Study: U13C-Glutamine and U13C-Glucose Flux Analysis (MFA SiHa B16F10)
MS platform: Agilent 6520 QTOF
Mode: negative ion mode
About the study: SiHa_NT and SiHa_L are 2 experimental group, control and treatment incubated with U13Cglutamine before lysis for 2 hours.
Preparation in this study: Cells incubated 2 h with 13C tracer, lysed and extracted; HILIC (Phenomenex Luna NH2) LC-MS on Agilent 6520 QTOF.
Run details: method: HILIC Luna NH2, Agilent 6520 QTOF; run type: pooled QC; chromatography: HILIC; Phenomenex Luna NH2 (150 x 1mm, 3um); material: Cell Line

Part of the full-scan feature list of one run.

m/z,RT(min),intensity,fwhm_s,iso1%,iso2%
273.986,10.40,4.9e3,18,-,-
154.062,10.54,6.5e4,36,-,-
226.089,10.54,4.3e3,23,-,-
254.079,10.57,1.7e4,20,16,37
215.035,10.57,1.4e4,17,-,-
452.177,10.57,6.5e3,21,30,-
445.198,10.57,5.8e3,14,-,-
549.174,10.57,5.1e3,14,-,-
88.041,10.57,4.2e3,19,-,-
218.103,10.59,2.9e5,19,10,2
322.077,10.59,4.1e4,21,17,7
146.081,10.59,1.4e4,20,8,-
438.164,10.59,1.1e4,21,27,11
214.048,10.60,3.0e4,30,-,-
321.080,10.60,9.6e3,22,-,-
437.210,10.60,9.0e3,13,-,-
155.064,10.60,4.9e3,44,-,-
400.054,10.67,4.4e3,22,-,-
133.052,10.74,1.1e4,16,-,-
128.035,10.75,2.6e4,17,-,-
152.996,10.79,1.5e4,17,4,-
207.070,10.94,1.3e4,207,-,-
146.046,11.04,2.9e4,21,8,12
285.100,11.04,4.5e3,132,-,-
176.045,11.17,5.8e3,69,-,-
232.925,11.49,4.8e3,50,-,-
135.030,11.55,1.7e4,23,-,-
216.099,11.55,9.8e3,27,-,-
440.942,11.77,5.4e3,46,-,-
273.127,11.99,1.2e4,22,37,-
387.025,12.00,2.4e4,61,14,-
223.020,12.00,1.6e4,71,-,-
574.992,12.00,5.6e3,56,-,-
305.023,12.04,2.8e4,66,-,-
492.990,12.04,8.3e3,67,16,-
141.017,12.05,1.9e5,82,5,-
59.015,12.05,3.7e4,92,-,-
345.015,12.05,1.6e4,76,-,-
469.028,12.05,1.2e4,55,-,-
358.943,12.07,5.8e3,82,-,-
509.019,12.07,4.3e3,59,-,-
427.018,12.09,8.3e3,69,-,-
551.031,12.09,6.8e3,53,19,-
522.937,12.09,4.3e3,65,-,-
181.009,12.15,4.6e3,115,-,-
410.987,12.20,1.4e4,80,-,-
127.001,12.20,1.0e4,80,-,-
263.012,12.24,5.8e3,97,-,-
328.984,12.25,1.2e4,103,-,-
245.043,12.35,1.1e4,23,8,-
440.940,12.39,5.2e3,28,-,-
340.990,12.39,4.7e3,82,-,-
195.052,12.45,8.9e3,36,-,-
255.107,12.45,4.2e3,48,-,-
151.026,12.54,1.2e4,23,11,-
358.945,12.59,4.9e3,11,-,-
173.105,12.67,6.7e3,73,-,-
246.982,12.77,1.3e4,113,9,-
276.943,12.77,4.7e3,141,-,-
368.977,12.80,5.3e3,101,-,-
232.928,12.84,5.2e3,56,-,-
286.974,12.94,4.7e3,76,-,-
176.984,13.05,1.9e4,146,-,-
198.966,13.14,4.7e3,69,-,-
294.904,13.49,6.5e3,44,-,-
254.961,13.50,5.8e3,153,-,-
194.941,13.54,5.2e3,70,-,-
333.061,13.55,9.3e3,21,-,-
228.933,13.55,5.1e3,46,-,-
188.941,13.57,1.1e4,46,-,-
167.023,13.59,5.3e3,16,-,-
145.100,13.72,1.1e4,67,-,-
259.979,13.74,5.1e3,13,11,17
158.028,13.77,1.1e4,18,-,-
154.015,13.79,2.0e4,17,-,-
134.039,13.80,1.0e4,17,-,-
287.053,13.80,7.2e3,14,23,-
135.043,13.82,1.0e4,17,-,-
132.033,13.84,7.1e4,17,-,-
291.066,13.84,8.7e3,12,-,-
136.046,13.85,3.9e4,17,-,-
323.050,13.85,6.0e3,15,-,-
350.048,13.85,5.0e3,16,-,-
310.097,13.89,5.6e3,14,-,-
301.067,13.90,1.1e4,15,19,28
306.084,13.90,1.0e4,16,22,26
305.082,13.90,6.6e3,13,-,-
328.066,13.90,5.6e3,17,24,-
133.052,13.97,1.3e4,16,-,-
318.093,13.97,6.1e3,15,-,-
345.087,13.97,4.2e3,22,-,-
320.099,13.99,2.4e4,15,-,-
148.054,13.99,1.9e4,21,-,-
151.064,14.00,1.2e5,20,-,-
168.029,14.00,2.9e4,25,12,17
342.081,14.00,1.5e4,17,17,18
325.115,14.00,1.0e4,16,-,-
337.064,14.00,8.4e3,17,22,-
347.097,14.00,6.8e3,18,-,-
322.106,14.00,4.7e3,15,-,-
